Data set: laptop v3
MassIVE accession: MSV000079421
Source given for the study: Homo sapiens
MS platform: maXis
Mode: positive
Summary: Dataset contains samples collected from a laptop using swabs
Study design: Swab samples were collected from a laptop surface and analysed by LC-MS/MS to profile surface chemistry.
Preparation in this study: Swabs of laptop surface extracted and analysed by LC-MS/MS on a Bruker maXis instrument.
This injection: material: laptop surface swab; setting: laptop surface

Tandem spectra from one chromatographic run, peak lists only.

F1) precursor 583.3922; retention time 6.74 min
strong (>30%): 583.3914
medium (5-30%): 581.3657
weak (<5%): 111.1162 123.0801 125.1007 125.8753 135.0426 173.1390 183.1069 189.1003 189.1686 209.1130 214.0705 223.1248 233.1130 243.1337 263.0913 341.2908 353.1582 361.2945 365.1352 393.3298 407.1971 433.2402 475.3216 561.5399 574.3554 581.4550

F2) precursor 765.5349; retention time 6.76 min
strong (>30%): 765.5341
weak (<5%): 107.0831 123.0869 138.1077 146.1094 185.1321 191.1431 227.0300 228.1395 233.0785 235.1152 245.0321 248.2047 264.9365 283.1133 331.2279 365.1831 461.9099 467.3403 535.2751 549.3562 577.3648 588.2952 682.4434 749.4277 762.5150 763.2767 763.4575

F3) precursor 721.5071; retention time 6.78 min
strong (>30%): 721.5052
weak (<5%): 50.9076 125.0941 126.9753 147.0867 149.0985 181.1200 184.0689 195.1011 201.9892 227.0897 241.7962 243.1772 249.1101 401.2221 402.2387 403.2235 412.1766 417.2007 457.3140 465.3289 496.3358 503.3642 626.3701 684.9700 718.4508 719.4385 719.9365

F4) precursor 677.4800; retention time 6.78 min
strong (>30%): 677.4813
weak (<5%): 107.0872 133.0660 149.0999 161.0829 165.1665 184.0791 205.0727 239.1260 267.1741 303.2036 361.2190 365.1216 379.2806 404.7772 409.2299 419.3519 427.1530 491.3111 491.4046 493.2902 511.5343 515.3574 613.4143 663.3840 668.4999 674.4537 675.4276

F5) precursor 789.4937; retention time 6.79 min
strong (>30%): 184.0695 184.0934 261.1052 309.1742 361.2114 519.3287 718.4140 721.5018 785.5509 787.5026 787.5885
medium (5-30%): 120.9277 147.1121 189.1550 211.1104 293.1301 319.2025 327.2372 349.2678 385.1622 427.2310 465.3244 466.3001 531.3806 631.4092 722.5078 786.0409 786.1104

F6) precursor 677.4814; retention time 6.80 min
strong (>30%): 677.4803
weak (<5%): 97.0712 106.0402 119.0936 125.0963 163.0777 173.1259 176.1266 183.1191 193.1107 208.7710 224.1402 277.1733 333.2185 340.2887 349.2712 353.2620 365.1351 371.9585 375.2061 485.2701 493.3214 493.3696 538.3335 674.4192 674.4523 675.4284 675.4459

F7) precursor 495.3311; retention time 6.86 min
strong (>30%): 495.3284
medium (5-30%): 99.0797 118.9246 119.0068 139.0720 151.0779 157.0678 165.0541 166.0800 167.0989 175.0436 195.1108 199.1477 232.0213 257.1425 260.1036 267.1187 295.2035 350.2383 371.2584 390.1380 395.3276 413.3200 415.3343 481.3227 492.3876 493.3188 493.3699

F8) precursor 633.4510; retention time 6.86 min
strong (>30%): 633.4536
medium (5-30%): 51.0496 60.9455 111.0805 121.1027 135.0772 159.0828 171.1145 197.0962 247.1841 257.1489 280.1763 293.1683 316.1885 335.2016 350.6626 351.1878 355.1338 362.2120 433.2815 445.3340 449.2943 489.3279 516.3694 569.8681 630.4112 631.4286 631.6260

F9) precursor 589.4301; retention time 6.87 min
strong (>30%): 589.4271
medium (5-30%): 411.3630
weak (<5%): 106.9903 108.0522 117.0711 121.0991 127.0537 133.1044 135.0864 143.0750 144.0972 192.1435 203.2089 212.1227 261.1018 271.1277 289.1401 297.1917 317.1736 319.1887 330.2257 356.1800 359.1923 379.2107 412.3710 487.3397 580.8427 587.4147

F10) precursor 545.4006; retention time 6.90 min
strong (>30%): 545.3995
weak (<5%): 94.9960 95.0871 107.0789 133.1155 145.1039 154.1065 155.1822 162.1371 171.0704 233.1161 235.1302 240.9158 249.1463 261.1811 262.2009 286.1087 290.1013 290.2470 300.1783 319.1941 345.2072 394.9406 406.2709 427.2805 459.3191 543.3360 543.3856

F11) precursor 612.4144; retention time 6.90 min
strong (>30%): 612.4124
medium (5-30%): 203.0525 609.3928 610.4053
weak (<5%): 107.0956 173.1312 199.1479 233.0736 239.2368 265.1402 295.1524 315.1629 317.1815 319.1799 337.1599 339.2644 345.2311 367.2681 400.3131 418.2005 444.2734 453.3534 471.3462 499.3440 569.3901 603.7120 609.9044 610.4529

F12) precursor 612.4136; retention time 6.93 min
strong (>30%): 612.4141
medium (5-30%): 317.1712 610.4061
weak (<5%): 95.0891 142.1325 171.1085 174.1243 179.1027 187.1457 201.0381 203.0449 215.1573 234.2805 265.2052 269.1965 275.1207 323.2269 330.2081 338.2418 345.2035 405.3344 419.2546 451.3343 453.3418 580.3691 582.3732 609.3839 610.3717

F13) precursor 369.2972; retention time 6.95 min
strong (>30%): 369.2971
weak (<5%): 91.9015 98.9750 134.0786 144.0234 146.1022 152.9930 165.1208 184.0407 199.1536 231.2802 245.7672 260.1425 276.3193 303.9627 320.2788 343.6684 347.0273 354.9920 367.2149

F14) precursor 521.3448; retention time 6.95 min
strong (>30%): 521.3431
medium (5-30%): 62.0104 85.0406 101.0211 135.1259 147.0796 158.1115 165.0901 171.9951 183.1220 186.1427 187.1233 197.1412 199.1490 200.1539 241.1479 251.1865 267.1094 276.1442 295.2142 325.2730 366.1414 394.2931 394.3365 479.3487 503.3202 519.3594 519.4353

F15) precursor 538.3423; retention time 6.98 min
strong (>30%): 538.3383
medium (5-30%): 109.0780 152.1212 175.0125 185.0836 200.9510 229.1113 245.1289 275.1957 304.0809 316.2388 325.2734 355.1722 365.1190 393.3031 394.6924 403.9544 467.3623 494.3278 503.3207 517.9867 523.5544 535.3201 535.3375 535.3784 536.3286 536.4129 536.4488

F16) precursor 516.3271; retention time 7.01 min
strong (>30%): 513.3516 514.3547 516.3274
medium (5-30%): 104.1101 149.1000 156.8787 187.0389 193.1247 209.0988 213.0730 235.0572 250.2293 251.2274 261.1118 303.2108 321.2367 321.9926 355.2729 367.1654 392.1007 415.2700 421.3273 428.2924 455.3392 459.4856 471.2859 479.3666 505.9375

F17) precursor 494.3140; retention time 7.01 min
strong (>30%): 494.3119
medium (5-30%): 89.0587 111.0450 111.0785 113.0551 121.1072 133.0972 141.0465 183.1488 184.0703 191.0083 205.1583 211.0918 217.2037 237.2205 249.2238 274.1025 277.1428 301.1438 349.2941 376.3088 381.2853 420.3260 436.3271 472.1670 477.3829 491.3476 492.3232

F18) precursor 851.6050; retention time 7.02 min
strong (>30%): 851.6042
medium (5-30%): 159.1181 166.1264 184.0845 201.1311 231.1470 233.0798 287.2501 323.1247 324.1191 365.1375 378.3559 786.0218 848.5438 849.5648
weak (<5%): 115.0789 145.0920 200.9479 209.1046 222.1252 289.1404 311.2827 351.1771 379.2460 409.2142 449.2455 456.3454 477.4269

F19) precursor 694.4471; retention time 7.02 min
strong (>30%): 691.4607 694.4496
medium (5-30%): 86.9175 93.1255 107.0872 137.0977 195.1305 196.0983 213.1175 217.1129 225.1096 227.1768 259.1747 307.1847 313.2032 319.1659 349.1901 349.2644 384.9869 385.1859 426.3523 441.2428 453.3387 573.3439 631.4186 691.3792 692.4427 692.7199

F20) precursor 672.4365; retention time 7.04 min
strong (>30%): 672.4376
medium (5-30%): 82.0834 97.0616 188.1094 189.1143 202.1648 207.0998 209.0789 269.1511 285.0775 291.0000 314.2017 357.2061 361.2283 365.1393 373.2758 379.4633 380.9405 387.2534 393.3463 428.3670 481.4286 509.4372 642.9165 669.4188 669.4819 670.4365 670.5415

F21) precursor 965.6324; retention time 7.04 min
strong (>30%): 965.6360
medium (5-30%): 107.0873 172.1048 203.1414 231.1352 243.1528 266.1291 279.1671 305.1775 307.2095 379.1071 495.3523 503.3072 504.3272 585.2516 612.9477 619.3524 693.4693 705.2654 720.5008 761.4272 799.5547 823.5606 868.6187 901.5079 962.6036 962.6775 963.6570

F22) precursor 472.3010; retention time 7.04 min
strong (>30%): 125.0619 472.3008
medium (5-30%): 123.0362 123.1156 129.9890 143.1134 171.1175 177.0915 178.0905 179.0816 191.1802 199.1024 205.1329 215.0700 223.0629 241.1941 245.1073 281.1440 313.2726 314.2815 362.3051 365.1645 411.3210 413.2873 437.3554 437.8099 438.3676 463.2189

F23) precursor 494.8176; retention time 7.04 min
strong (>30%): 95.0504 107.0871 155.1106 165.1669 170.1150 171.0966 185.0809 249.1456 269.1805 312.2310 318.3462 339.1899 349.7406 460.3133 481.3752 494.8157
medium (5-30%): 99.0483 105.0680 159.1208 162.0993 163.0755 219.1365 223.0926 245.1506 267.0901 303.6857 407.2380 430.0477

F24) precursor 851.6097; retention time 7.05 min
strong (>30%): 851.6094
medium (5-30%): 107.0790 127.1101 137.0945 147.1304 152.0967 162.1272 166.1112 209.1221 295.2144 315.2353 319.2337 365.2197 366.1264 385.1786 397.1929 418.2715 442.3692 447.2590 447.3053 474.2957 513.3672 535.3998 735.4446 847.5916 848.2575 849.4799 849.5430

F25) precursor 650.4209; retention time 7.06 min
strong (>30%): 650.4219
medium (5-30%): 161.0250 241.1722 282.1739 475.3637 603.3816 647.4431 648.4264 648.4605
weak (<5%): 125.1003 145.1040 198.7862 227.1312 261.1568 281.1427 293.1985 311.1776 328.2490 349.2124 377.2892 377.3163 405.2761 423.3932 593.3917 595.4127 646.4550 647.7651 647.7996

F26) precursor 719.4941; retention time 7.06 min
strong (>30%): 717.4545 719.4905
medium (5-30%): 96.8755 105.0699 159.1106 171.8829 181.1255 225.1136 226.0992 293.1794 304.1464 307.1046 320.8484 334.2020 339.1466 343.2222 349.2050 353.2258 365.1398 369.1036 375.1949 379.1764 417.2324 441.2068 452.3148 562.3371 716.4697 717.5233

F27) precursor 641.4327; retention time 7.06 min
strong (>30%): 641.4337
medium (5-30%): 227.1257 401.2111 435.3146 435.3306 455.3574 469.3541 638.4360 639.4131 639.4526
weak (<5%): 161.1311 175.1260 179.1134 189.0950 269.1998 276.1804 277.2256 281.2227 283.2839 291.1965 313.2997 333.1849 355.2317 453.3403 475.2701 487.3008 553.3670 606.8628

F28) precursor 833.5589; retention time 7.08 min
strong (>30%): 833.5583
medium (5-30%): 184.0771
weak (<5%): 57.9242 119.0849 137.0999 169.1021 171.0834 177.0514 196.0842 207.0564 230.7661 238.1277 244.2201 290.2164 311.1492 313.2936 365.1304 381.1804 401.0453 415.2412 505.2777 505.5033 551.2954 552.3082 574.5010 695.4590 829.5938 831.5160

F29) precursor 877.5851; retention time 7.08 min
strong (>30%): 877.5864
medium (5-30%): 123.0426 125.0957 129.0699 150.1043 183.9946 184.0739 191.0384 239.2274 264.9362 289.1030 357.0701 375.2215 379.1876 407.2733 472.3412 526.8021 535.0721 535.3435 617.4443 625.3353 648.2200 651.4590 719.4398 802.0795 874.5220 875.5945 875.6695

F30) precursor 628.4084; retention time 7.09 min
strong (>30%): 628.4086
medium (5-30%): 146.9902 157.1041 159.1121 186.1196 193.1604 203.8217 212.1431 215.1424 222.2258 227.1269 239.1628 260.1934 289.1368 294.7459 304.9650 317.1794 318.2426 321.2340 367.2718 389.2610 441.3329 471.3098 505.3376 515.3279 565.3867 621.4380 625.4328

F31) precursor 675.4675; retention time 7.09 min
strong (>30%): 673.4774 675.4658
medium (5-30%): 63.9290 123.1154 124.9934 133.1062 183.1218 185.1400 225.1100 246.1037 247.0466 259.1681 271.1212 294.1591 304.0282 309.1671 353.1245 357.2241 360.1464 362.1492 365.1371 401.2285 439.3456 516.3646 641.4375 641.4992 641.9411 671.7632

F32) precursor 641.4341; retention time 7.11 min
strong (>30%): 641.4346
medium (5-30%): 606.3952 606.8962 606.9413 607.3901 638.4433 639.4224 639.4620
weak (<5%): 119.0916 155.0733 155.1080 169.1049 184.1297 197.0824 227.1349 245.1909 263.0917 271.2395 283.2572 317.1810 347.2570 371.3763 411.3691 453.3220 455.3617 571.3795 607.9411 638.3990

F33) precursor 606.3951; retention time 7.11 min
strong (>30%): 606.3939
medium (5-30%): 121.1051 137.0233 179.1028 215.1369 235.1152 243.1806 267.1549 275.1768 280.1435 283.2672 305.1724 319.2157 335.2461 365.1381 383.2490 421.3431 456.2861 461.2691 475.3135 504.3244 539.3694 549.7900 563.5214 603.3917 603.4254 604.3819 604.4211

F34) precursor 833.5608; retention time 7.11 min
strong (>30%): 833.5591
medium (5-30%): 116.0666 123.0815 153.0889 175.1544 180.0780 184.0790 189.1169 217.1687 225.1166 226.9581 247.0782 254.2083 263.1562 266.1386 287.7121 299.9409 320.1970 321.2047 321.3010 387.7112 447.2713 497.3048 577.3601 593.3993 790.5330 830.5892 831.5440

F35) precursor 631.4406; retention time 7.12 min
strong (>30%): 447.2899 631.4359
medium (5-30%): 130.0705 135.1190 147.1182 149.1396 157.0893 157.1054 193.1358 267.1582 275.1307 331.2026 337.2460 368.4316 371.2400 375.1933 389.2962 391.2194 397.3471 463.2656 505.4226 563.3670 589.3470 622.4356 628.9484 629.3944 629.4222 629.5349

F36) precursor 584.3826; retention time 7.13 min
strong (>30%): 584.3810
medium (5-30%): 261.1479 283.1519 317.1877 421.3125 459.2382 581.3898 582.3831 582.4238
weak (<5%): 151.0806 234.1465 259.0434 267.1775 272.2127 297.0823 320.1968 327.2939 343.1744 390.6962 395.2726 402.9672 421.2600 422.2972 441.2014 454.1942 516.3108 526.3826 549.4120

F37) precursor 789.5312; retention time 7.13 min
strong (>30%): 789.5330
medium (5-30%): 96.9929 123.0802 150.1361 155.0683 191.1127 195.1055 216.2757 245.1440 268.1241 304.1636 318.1861 453.3005 477.3398 487.3050 498.3848 507.2686 587.3355 594.7074 661.4667 719.5340 785.2914 785.5480 786.0497 786.5379 787.5184 787.5414 787.5632

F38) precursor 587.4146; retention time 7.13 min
strong (>30%): 584.3748 587.4180
medium (5-30%): 107.0912 140.0328 149.0951 164.1053 166.9886 177.8143 194.1318 221.0803 233.1222 249.0981 261.1464 288.1696 301.1747 318.2676 331.1751 350.2609 371.6673 412.2504 417.2618 419.2015 421.2487 502.3166 524.5093 584.7987 584.8870 585.3881

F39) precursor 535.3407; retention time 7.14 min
strong (>30%): 535.3413
medium (5-30%): 93.0928 125.0936 128.0734 137.1279 143.0888 145.0991 161.0981 165.0951 181.0986 197.9795 219.0538 223.0531 226.9550 227.1198 235.1211 260.1230 266.1352 283.1499 467.3409 467.3787 469.3453 471.3937 475.3172 476.3146 532.3814 533.3286 533.3847

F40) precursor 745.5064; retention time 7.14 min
strong (>30%): 745.5046
medium (5-30%): 435.2999 504.3375 743.4457
weak (<5%): 91.0570 127.1211 184.0676 184.8940 194.1318 207.1567 209.0873 229.1711 243.1029 266.1621 287.1253 297.2228 365.1248 375.2410 386.1816 389.2433 401.2254 417.2631 455.3815 463.2459 535.3477 722.5294 732.3705 743.4954

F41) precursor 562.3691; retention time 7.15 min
strong (>30%): 562.3677
medium (5-30%): 233.1120 247.1501 253.1062 359.2245 559.3685 559.4210 560.4149
weak (<5%): 113.0911 119.0872 161.0983 163.1109 233.1558 234.1229 235.1260 239.0894 253.1515 259.1716 261.1423 261.2212 321.2368 463.2442 475.3005 479.3450 488.3550 524.4186 557.2175 560.7832

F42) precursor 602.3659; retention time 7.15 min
strong (>30%): 246.1496 274.1480 370.1988 430.2215 542.3519 602.3647
medium (5-30%): 121.0810 137.0978 187.0716 202.1646 219.0569 219.1423 228.1362 229.1192 230.1506 247.1234 256.1357 274.1804 275.1490 292.1552 293.1587 331.1831 403.2110 482.3154 535.3411 542.3415 543.3428 544.3606

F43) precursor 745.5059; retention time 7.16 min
strong (>30%): 745.5085
medium (5-30%): 151.9200 161.0946 184.8941 235.1329 238.7728 240.1235 242.0501 261.1431 278.1833 311.2618 387.2102 393.1844 404.2294 411.2481 411.2764 419.2401 434.2263 443.3522 447.2657 449.2246 474.6851 486.2788 600.5848 630.4083 703.1106 741.5155 743.4510

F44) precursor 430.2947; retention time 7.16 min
strong (>30%): 430.2901
medium (5-30%): 66.0514 137.0652 142.0733 145.0945 147.1037 159.1172 171.1174 183.1139 187.1451 189.1661 191.1843 199.1059 209.1622 211.1454 226.1560 241.1908 273.0797 299.2387 318.1695 335.1879 337.2844 339.0615 351.3039 360.2035 394.3405 412.3906 427.3321

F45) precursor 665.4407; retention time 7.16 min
strong (>30%): 663.4042 663.4446 665.4401
medium (5-30%): 135.1213 161.0957 163.1465 195.1240 211.0953 213.1002 227.0450 241.1136 242.1274 261.1080 267.1224 291.2848 304.1603 317.1868 365.1913 378.2594 400.2379 402.3570 405.2138 430.2877 479.3567 489.3374 506.3582 533.3652 662.4497

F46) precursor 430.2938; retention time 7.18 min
strong (>30%): 430.2935
medium (5-30%): 91.0552 93.0507 95.8937 109.1029 115.0578 117.0779 123.1179 131.0890 145.1521 155.0784 159.0431 159.1166 161.1274 171.1168 173.1315 188.8956 213.1555 225.1663 253.2077 254.2085 300.2416 303.2285 318.1671 367.3069 383.4012 393.1729 427.3309

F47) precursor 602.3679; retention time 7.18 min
strong (>30%): 201.1209 246.1458 247.1482 542.3527 602.3655
medium (5-30%): 91.0545 123.1145 165.1132 173.0589 175.1598 195.0947 200.1502 219.1375 228.1349 243.1311 256.1357 265.0944 274.1438 292.1525 293.1524 302.1837 335.2100 393.2163 403.2542 411.3574 482.3177 533.3237 600.4147

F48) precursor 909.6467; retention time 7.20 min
strong (>30%): 909.6474
medium (5-30%): 313.2573 481.3711 531.3234 906.5807 907.5496 907.6195
weak (<5%): 114.9509 124.0926 127.1119 133.1086 137.0919 175.0727 180.2167 300.8435 406.2348 449.3031 549.3390 595.3572 599.4305 612.4152 678.4765 713.4610 777.6427 792.4399 849.5480 869.5670 906.6265

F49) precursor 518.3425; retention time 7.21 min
strong (>30%): 515.3764 516.3787 518.3444
medium (5-30%): 108.0853 119.0828 157.9988 167.0248 195.1026 201.1451 202.1208 208.1624 209.0826 220.1312 236.0947 248.1215 260.2160 265.1726 315.2740 317.1706 321.2365 329.0996 336.1895 344.1823 380.2572 404.2039 456.3038 481.8118 516.3311

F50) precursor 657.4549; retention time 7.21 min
strong (>30%): 655.4622 657.4581
medium (5-30%): 160.1170 163.1108 193.1108 207.1367 211.1076 242.0901 276.1241 299.2488 301.2161 315.1710 345.2550 359.2167 375.2062 387.2828 389.2550 399.3135 409.3025 439.3499 499.4035 512.8439 518.3336 518.8357 573.3056 589.4166 642.4366 655.4212

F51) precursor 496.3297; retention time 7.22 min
strong (>30%): 496.3283
medium (5-30%): 243.1171 493.3232
weak (<5%): 99.0482 109.0623 109.1173 111.0794 111.0974 113.1143 119.1002 123.0764 133.1018 135.0773 158.9625 159.0805 171.1208 179.0734 199.0329 221.0744 247.2375 252.1453 313.2691 322.3210 453.3344 465.3348 481.3485 488.5613 493.3614
